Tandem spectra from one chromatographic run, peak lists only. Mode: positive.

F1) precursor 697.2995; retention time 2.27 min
strong (>30%): 167.0343 274.0929 446.2607
medium (5-30%): 121.0285 126.0550 138.0524 166.0514 179.0333 186.0786 196.0614 197.0433 201.1228 204.0877 214.0725 215.0537 219.1346 228.1339 232.0799 238.0705 256.0805 275.0958 292.1030 293.1066 329.1805 333.1749 428.2478 429.2522 447.2644

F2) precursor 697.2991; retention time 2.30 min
strong (>30%): 274.0923
medium (5-30%): 121.0282 126.0546 167.0338 168.0652 179.0322 186.0754 196.0607 197.0441 204.0857 214.0724 215.0560 216.0987 219.1343 228.1349 256.0827 275.0948 292.1031 329.1820 428.2520 429.2457 446.2627 447.2648 649.3453
weak (<5%): 138.0544 151.0395 232.0819 495.1826

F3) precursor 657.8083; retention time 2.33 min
strong (>30%): 215.1391 274.0919 444.2458
medium (5-30%): 101.0729 121.0285 126.0539 144.0670 167.0333 179.0339 186.0771 196.0582 197.0445 204.0860 215.0557 216.1396 230.1148 232.0819 256.0812 275.0948 292.1032 316.1880 325.1875 338.1032 343.1972 400.2187 426.2322 445.2514 640.3700

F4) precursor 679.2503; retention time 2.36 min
strong (>30%): 337.1049 365.1367
medium (5-30%): 338.1128 366.1418 676.3095

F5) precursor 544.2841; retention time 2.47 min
strong (>30%): 213.1229 337.1053
medium (5-30%): 191.0854 219.0805 233.0787 332.1642 338.1095
weak (<5%): 268.1664

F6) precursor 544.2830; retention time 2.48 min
strong (>30%): 213.1235 337.1054
medium (5-30%): 191.0842 219.0810 233.0777 268.1659 332.1618 338.1087

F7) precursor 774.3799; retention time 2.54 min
strong (>30%): 774.3797
medium (5-30%): 257.1230 655.3208
weak (<5%): 110.0722 144.0665 167.0344 204.0866 239.1108 258.1269 282.1115 285.1333 353.1859 386.1806 404.1912 429.2178 490.2728 505.2608 556.2371 627.3276 628.3305 629.3461 656.3313 673.3273 675.3302 685.2980 746.3950 756.3782

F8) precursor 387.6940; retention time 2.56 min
strong (>30%): 110.0715 120.0809 257.1252
medium (5-30%): 72.0827 74.0625 103.0539 121.0840 128.1063 138.0670 156.0771 158.0972 164.1105 166.0608 166.0989 171.0773 174.1259 176.1073 199.0720 212.1223 230.1363 239.1136 258.1282 268.1096 285.1374 323.1977
weak (<5%): 143.0802 240.1144 269.1122

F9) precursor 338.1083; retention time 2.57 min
strong (>30%): 84.0826 86.0975 110.0717 156.0786 338.1093
medium (5-30%): 116.0721 120.0795

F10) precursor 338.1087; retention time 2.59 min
strong (>30%): 86.0968 290.2047 338.1078
medium (5-30%): 84.0823 105.0336 110.0711 120.0844 129.1002 130.0889 143.1195 156.0760 167.0822 197.0157 215.0232

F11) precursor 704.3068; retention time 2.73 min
strong (>30%): 274.0915 460.2778
medium (5-30%): 121.0292 126.0553 167.0342 172.0623 179.0326 184.0625 186.0780 196.0606 197.0450 204.0870 213.1231 214.0717 214.1261 228.1347 232.0793 233.1498 256.0827 275.0964 292.1017 329.1830 365.1384 442.2677 443.2581 461.2806 494.2184 495.1869

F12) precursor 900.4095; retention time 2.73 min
strong (>30%): 274.0922 292.1031 852.4855
medium (5-30%): 121.0296 126.0552 167.0343 186.0771 197.0435 204.0875 215.1393 256.0824 275.0960 293.1075 638.3542 853.4858 854.4868
weak (<5%): 179.0342 215.0542

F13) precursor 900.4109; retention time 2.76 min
strong (>30%): 274.0920 292.1047 852.4849
medium (5-30%): 121.0296 126.0530 167.0339 179.0366 186.0758 197.0443 204.0869 205.0929 214.0686 215.1379 256.0810 275.0950 293.1100 537.3042 638.3476 841.4312 853.4897 854.4896
weak (<5%): 215.0558 238.0732 276.0980

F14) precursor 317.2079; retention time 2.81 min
strong (>30%): 105.0339 149.0600 158.1178
medium (5-30%): 112.1124 150.0638

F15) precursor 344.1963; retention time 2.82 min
strong (>30%): 105.0341 163.0758 186.1493
medium (5-30%): 106.0369 142.1219 164.0786 168.1397 187.1525 188.1273
weak (<5%): 130.0507 181.0506 209.1287

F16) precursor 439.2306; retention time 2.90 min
strong (>30%): 137.0708 249.0880 296.1725 380.1832 437.2537 439.2313
medium (5-30%): 110.0732 138.0744 156.0771 213.1237 250.0923 250.1657 267.0987 282.1910 291.1091 292.1111 297.1744 308.1335 309.1199 326.1470 327.1542 363.2496 365.2664 381.1862 391.2467 409.2563 410.2579 422.2072

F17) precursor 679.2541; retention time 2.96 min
strong (>30%): 337.1053 365.1377
medium (5-30%): 213.1239 338.1095 366.1402

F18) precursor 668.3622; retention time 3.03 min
strong (>30%): 277.1919 305.1863 422.2672 452.2764 622.0345
medium (5-30%): 194.1184 196.1334 199.1820 213.1222 227.1744 230.1384 278.1938 279.2071 289.1939 307.2025 309.1786 317.1885 325.2123 335.1971 344.2561 371.2201 392.1927 423.2714 434.2672 435.2701 453.2769 488.2983 668.3629

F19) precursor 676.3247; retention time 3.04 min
strong (>30%): 213.1239 337.1047 351.1223 365.1364
medium (5-30%): 116.0712 163.0762 214.1267 252.0908 323.1301 338.1093 352.1245 366.1390 464.2061

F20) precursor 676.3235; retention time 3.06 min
strong (>30%): 213.1235 337.1042 365.1367
medium (5-30%): 163.0764 214.1260 252.0907 323.1291 338.1084 351.1235 366.1412
weak (<5%): 116.0705 464.2061

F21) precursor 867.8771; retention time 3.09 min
strong (>30%): 274.0924 292.1018 545.2971
medium (5-30%): 121.0294 138.0543 167.0343 186.0768 197.0432 204.0856 213.1228 214.0733 215.0528 256.0820 275.0975 294.1792 312.1971 444.2471 536.3152 546.2939 656.2757 787.4233 788.4240
weak (<5%): 196.0587 232.0802 293.1053 366.1386 426.2359 769.4171

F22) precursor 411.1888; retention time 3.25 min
strong (>30%): 221.0563 262.0820
medium (5-30%): 84.0454 151.0511 198.1124 220.0700 222.0607 234.0872 263.0669
weak (<5%): 123.0570 217.0605 280.0892

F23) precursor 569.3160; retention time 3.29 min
strong (>30%): 569.3164
medium (5-30%): 213.1236 245.0958
weak (<5%): 116.0706 146.0636 214.1274 217.1009 227.0863 249.1121

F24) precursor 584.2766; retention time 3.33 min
strong (>30%): 213.1239
medium (5-30%): 116.0710 214.1263 231.0797 267.1572

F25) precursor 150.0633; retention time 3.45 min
strong (>30%): 95.0502 105.0349
medium (5-30%): 77.0406 106.0382 117.0582 130.0668
weak (<5%): 97.9678

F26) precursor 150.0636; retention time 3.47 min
strong (>30%): 105.0347
medium (5-30%): 77.0403 95.0498 106.0388 117.0573 130.0647

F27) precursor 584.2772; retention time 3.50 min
strong (>30%): 213.1237
medium (5-30%): 116.0717 214.1272 231.0804 259.1135 267.1578

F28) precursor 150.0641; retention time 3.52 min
strong (>30%): 105.0342
medium (5-30%): 77.0403 95.0493 106.0385

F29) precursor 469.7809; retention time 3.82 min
strong (>30%): 89.0615 133.0862 177.1142 261.1125
medium (5-30%): 87.0499 102.0685 110.0706 124.0802 128.0717 144.0784 156.0800 166.0896 197.0167 207.0551 211.1232 215.0198 218.1028 221.1369 233.0766 240.1155 251.0791 262.1232 277.0948 284.1397 344.1802 345.1795 447.2402 467.2546

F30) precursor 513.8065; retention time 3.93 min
strong (>30%): 89.0599 126.0229 133.0854 177.1139 335.2467 352.2240 460.2529
medium (5-30%): 80.0577 102.0686 120.0805 124.0816 131.0871 134.0873 144.0760 149.0609 157.0998 159.1147 181.0989 213.1213 213.1664 219.1424 221.1351 223.1499 225.1624 349.2161 350.2190 353.2449 462.2578

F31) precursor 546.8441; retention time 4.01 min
strong (>30%): 337.1059
medium (5-30%): 89.0605 133.0869 213.1239 225.0695 233.0802 310.1597 338.1098
weak (<5%): 177.1134

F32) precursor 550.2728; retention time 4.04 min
strong (>30%): 213.1240 225.0699 337.1064
medium (5-30%): 116.0712 149.0720 169.0809 183.1492 197.0759 211.1445 214.1270 226.0732 233.0800 310.1585 326.2092 338.1092

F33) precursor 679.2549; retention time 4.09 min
strong (>30%): 337.1062 365.1370
medium (5-30%): 338.1115 366.1407

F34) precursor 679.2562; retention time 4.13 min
strong (>30%): 337.1060 365.1376
medium (5-30%): 338.1096 366.1419

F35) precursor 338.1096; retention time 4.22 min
strong (>30%): 336.2576 338.1103
medium (5-30%): 105.0381 112.0428 178.1255 215.0234 247.0848 292.2310

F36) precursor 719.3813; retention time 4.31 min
strong (>30%): 126.0551 204.0873
medium (5-30%): 138.0560 149.0614 168.0652 186.0774 205.0907
weak (<5%): 462.2769

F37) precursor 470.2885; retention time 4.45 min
strong (>30%): 239.0849 309.1507
medium (5-30%): 107.0489 133.0658 137.0605 147.0452 147.0806 161.0607 162.0683 163.0742 175.0752 183.0967 185.0972 194.1186 211.0904 212.1291 214.1441 229.0879 235.0755 249.1303 255.1049 261.1102 267.1020 277.1235 297.2198 310.1551 325.2161 470.2889

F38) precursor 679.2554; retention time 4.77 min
strong (>30%): 337.1056 365.1377
medium (5-30%): 338.1095 366.1389

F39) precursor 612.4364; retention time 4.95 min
strong (>30%): 127.1233 195.1867 223.1814 251.1765 381.3168
medium (5-30%): 110.0987 128.1258 147.1166 159.1162 201.1671 213.1639 224.1853 227.1764 241.1923 252.1773 284.1967 285.2058 354.2754 363.3065 381.2794 382.3184 383.2972 384.2771 399.3285 557.3475 575.3567 609.3278 612.4438

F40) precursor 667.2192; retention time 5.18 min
strong (>30%): 337.1077 353.1020
medium (5-30%): 204.0862 338.1124 353.2352 354.1068 622.0319

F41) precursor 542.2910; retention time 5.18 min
strong (>30%): 162.1133
medium (5-30%): 163.1168 337.1062 483.2235
weak (<5%): 381.1880

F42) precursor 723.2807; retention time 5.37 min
strong (>30%): 409.1650
medium (5-30%): 337.1087 410.1682

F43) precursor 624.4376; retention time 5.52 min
strong (>30%): 622.0331
medium (5-30%): 540.0092
weak (<5%): 477.9925

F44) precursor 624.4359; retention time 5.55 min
strong (>30%): 622.0336
medium (5-30%): 540.0099
weak (<5%): 477.9927

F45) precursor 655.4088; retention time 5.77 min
strong (>30%): 337.1077 338.1104
medium (5-30%): 165.0918 205.1234 339.1138 425.3434 426.3461

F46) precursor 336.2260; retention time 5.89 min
strong (>30%): 105.0348 149.0612 197.0130 215.0244
medium (5-30%): 150.0625 294.2426 336.2239

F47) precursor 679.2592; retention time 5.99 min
strong (>30%): 337.1074 365.1388
medium (5-30%): 338.1097 366.1426

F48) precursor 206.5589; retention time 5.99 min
strong (>30%): 105.0368 179.0015 197.0133
medium (5-30%): 77.0412 95.0500 106.0358 117.0036 150.9840 160.9930 198.0150
weak (<5%): 168.9953

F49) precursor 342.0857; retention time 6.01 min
strong (>30%): 105.0348 149.0609
medium (5-30%): 106.0381 150.0642 150.9845 163.0763 168.9962 195.0117 212.9867 239.0011 283.0277
weak (<5%): 77.0395 95.0505 176.9996 194.9761 230.9947 265.0136

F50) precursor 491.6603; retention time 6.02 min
strong (>30%): 105.0347 149.0608 334.0992
medium (5-30%): 150.0641 197.0133 215.0243 267.0557 285.0665 335.1019 371.0836 389.0941 475.1108 476.1144

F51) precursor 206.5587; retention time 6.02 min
strong (>30%): 105.0355 179.0024 197.0132
medium (5-30%): 56.9686 77.0410 95.0509 106.0401 117.0039 150.9862 160.9917 184.0064 198.0185 202.0165

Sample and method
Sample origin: Homo sapiens
Mass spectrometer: maXis
Preparation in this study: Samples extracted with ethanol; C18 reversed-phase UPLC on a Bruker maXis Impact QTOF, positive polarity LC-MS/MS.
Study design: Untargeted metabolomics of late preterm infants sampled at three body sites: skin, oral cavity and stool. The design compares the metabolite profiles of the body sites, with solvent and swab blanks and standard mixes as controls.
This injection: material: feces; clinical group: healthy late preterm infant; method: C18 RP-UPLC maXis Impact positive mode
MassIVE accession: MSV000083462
